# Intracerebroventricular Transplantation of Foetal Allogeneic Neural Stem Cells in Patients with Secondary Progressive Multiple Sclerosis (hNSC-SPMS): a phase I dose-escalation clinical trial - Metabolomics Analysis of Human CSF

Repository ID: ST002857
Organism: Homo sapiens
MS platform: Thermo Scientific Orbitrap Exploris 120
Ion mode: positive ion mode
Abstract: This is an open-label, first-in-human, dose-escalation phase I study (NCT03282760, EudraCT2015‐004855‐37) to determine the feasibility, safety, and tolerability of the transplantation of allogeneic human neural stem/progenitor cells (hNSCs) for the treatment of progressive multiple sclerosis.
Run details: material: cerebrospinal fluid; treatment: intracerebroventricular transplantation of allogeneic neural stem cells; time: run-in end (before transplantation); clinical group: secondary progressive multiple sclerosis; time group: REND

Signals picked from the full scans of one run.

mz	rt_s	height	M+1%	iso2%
242.000	36	8.3e6	22	25
83.039	36	8.0e6	1	5
95.044	36	4.8e6	-	-
265.016	36	4.4e6	23	29
96.553	36	3.2e6	-	-
223.989	36	2.6e6	19	29
74.033	36	2.6e6	-	-
100.025	36	2.2e6	11	14
72.028	36	2.0e6	-	-
84.038	36	1.5e6	-	-
141.051	36	9.3e5	12	14
110.009	36	8.6e6	12	14
123.040	36	5.0e6	5	15
152.036	36	3.9e6	8	8
91.543	36	1.5e6	-	-
82.014	36	1.4e6	12	19
169.046	36	1.2e6	13	11
146.030	36	9.0e5	18	-
147.113	37	2.0e6	-	-
318.937	37	1.6e6	23	26
268.961	37	8.8e5	-	-
386.925	38	1.2e6	27	26
454.912	38	9.0e5	36	32
272.944	38	7.8e6	12	15
340.932	38	4.5e6	12	14
204.957	38	4.0e6	2	14
408.919	38	4.5e6	15	12
476.907	38	3.6e6	16	14
544.894	38	3.0e6	20	11
680.869	38	2.6e6	23	13
816.844	38	1.8e6	28	18
884.832	38	1.2e6	33	-
612.882	39	2.7e6	21	14
748.857	39	2.3e6	26	11
759.854	39	1.8e6	31	-
725.860	39	1.7e6	48	-
793.848	39	1.5e6	42	14
657.873	39	1.3e6	55	-
485.113	39	1.3e6	30	-
430.914	39	2.8e7	7	2
362.926	39	2.6e7	5	2
498.901	39	2.0e7	7	3
566.889	39	1.8e7	9	3
702.864	39	1.7e7	11	3
634.876	39	1.7e7	10	3
770.851	39	1.3e7	13	-
838.839	39	9.3e6	12	-
668.870	39	6.2e6	10	-
906.826	39	6.0e6	-	-
736.858	39	5.3e6	-	-
804.845	39	4.0e6	11	-
600.883	39	2.9e6	-	-
691.866	39	2.0e6	20	-
940.820	39	1.7e6	16	-
974.814	39	1.6e6	-	-
559.132	39	1.5e6	42	29
710.851	39	1.4e6	-	-
861.835	39	1.3e6	40	-
669.372	39	1.3e6	47	-
744.845	39	1.1e6	-	-
676.857	39	1.1e6	-	-
514.875	39	9.9e5	-	-
623.879	39	8.6e5	22	-
226.951	39	1.1e8	3	1
90.977	39	3.4e7	1	-
158.964	39	2.4e7	3	1
294.939	39	9.1e6	4	-
242.925	39	4.3e6	4	-
353.266	39	1.7e6	21	-
378.900	39	1.5e6	-	-
446.888	39	1.5e6	-	-
288.922	39	1.1e6	-	-
352.898	39	8.2e6	-	-
425.215	39	5.1e6	22	4
354.895	39	2.6e6	-	-
633.151	39	1.1e6	48	31
216.923	40	4.8e7	2	33
342.869	40	5.9e6	-	-
468.815	40	3.8e6	-	-
344.866	40	3.7e6	-	-
470.812	40	3.5e6	-	-
219.083	40	2.7e6	-	-
284.910	40	2.5e6	-	-
232.897	40	2.4e6	-	-
197.101	40	1.2e6	-	-
189.160	40	9.7e5	-	-
286.907	40	9.6e5	-	-
392.796	40	5.6e6	-	-
400.827	40	4.9e6	-	-
390.799	40	4.5e6	-	-
402.825	40	4.5e6	-	-
332.840	40	4.4e6	-	-
334.837	40	3.7e6	-	-
274.881	40	3.7e6	-	-
276.878	40	2.6e6	-	-
148.935	40	1.7e6	-	-
206.894	40	1.3e7	-	-
208.891	40	8.6e6	-	-
264.853	40	6.5e6	-	-
382.767	40	6.3e6	-	-
266.850	40	6.1e6	-	-
324.808	40	5.8e6	-	-
322.811	40	4.1e6	-	-
440.726	40	4.1e6	-	-
384.764	40	3.9e6	-	-
450.754	40	3.7e6	-	-
380.770	40	3.6e6	-	-
442.723	40	3.6e6	-	-
326.805	40	2.8e6	-	-
498.684	40	2.7e6	-	-
508.713	40	2.6e6	-	-
96.922	40	2.6e6	-	-
500.681	40	2.5e6	-	-
568.669	40	2.1e6	-	-
268.847	40	2.0e6	-	-
566.672	40	2.0e6	-	-
438.728	40	2.0e6	-	-
210.888	40	1.5e6	-	-
444.720	40	1.3e6	-	-
502.678	40	1.3e6	-	-
496.687	40	1.3e6	-	-
222.868	40	1.2e6	-	-
386.761	40	1.2e6	-	-
80.948	40	3.0e7	-	-
256.821	40	1.3e7	-	-
82.945	40	1.0e7	-	-
254.824	40	1.0e7	-	-
314.779	40	7.0e6	-	-
258.818	40	6.5e6	-	-
198.862	40	5.8e6	-	-
196.865	40	5.6e6	-	-
316.776	40	4.5e6	-	-
138.906	40	4.4e6	-	-
312.782	40	4.2e6	-	-
140.904	40	2.8e6	-	-
558.640	40	2.1e6	-	-
200.859	40	2.0e6	-	-
606.570	40	2.0e6	-	-
556.643	40	1.8e6	-	-
616.599	40	1.5e6	-	-
318.773	40	1.5e6	-	-
260.815	40	1.4e6	-	-
560.637	40	1.3e6	-	-
604.573	40	1.3e6	-	-
388.712	40	1.1e6	-	-
486.658	40	1.1e6	-	-
272.795	40	1.0e6	-	-
664.529	40	9.5e5	-	-
188.176	40	8.6e5	-	-
446.671	40	8.6e5	-	-
270.798	40	8.6e5	-	-
666.526	40	8.6e5	-	-
169.058	41	7.2e6	4	-
372.738	41	7.1e6	-	-
374.735	41	6.0e6	-	-
432.694	41	5.7e6	-	-
430.697	41	5.6e6	-	-
191.040	41	5.0e6	5	-
370.741	41	3.8e6	-	-
490.652	41	3.6e6	-	-
175.119	41	3.4e6	-	-
488.655	41	3.1e6	-	-
434.691	41	3.0e6	-	-
219.026	41	2.6e6	-	-
548.611	41	2.6e6	-	-
428.700	41	2.6e6	-	-
492.649	41	2.3e6	-	-
376.732	41	2.3e6	-	-
546.614	41	2.1e6	-	-
550.608	41	1.9e6	-	-
782.443	41	1.7e6	-	-
608.567	41	1.5e6	-	-
780.446	41	1.5e6	-	-
784.440	41	1.5e6	-	-
248.999	41	1.1e6	-	-
494.647	41	1.0e6	-	-
188.139	41	9.9e5	-	-
670.716	41	9.7e5	-	-
668.719	41	9.6e5	-	-
448.668	41	9.4e5	-	-
436.688	41	9.0e5	-	-
390.709	41	9.0e5	-	-
786.437	41	8.6e5	-	-
203.052	41	7.0e7	6	1
147.076	41	1.6e7	6	-
104.107	41	1.3e7	4	-
205.068	41	8.8e6	6	-
383.116	41	4.7e6	-	-
175.058	41	4.6e6	5	-
318.970	41	4.4e6	6	66
130.050	41	4.1e6	-	-
494.843	41	3.6e6	-	-
378.925	41	3.1e6	5	32
376.928	41	2.9e6	-	-
496.840	41	2.3e6	-	-
492.846	41	2.2e6	-	-
610.760	41	9.4e5	-	-
552.802	41	9.1e5	-	-
612.757	41	9.1e5	-	-
114.066	41	4.1e7	4	-
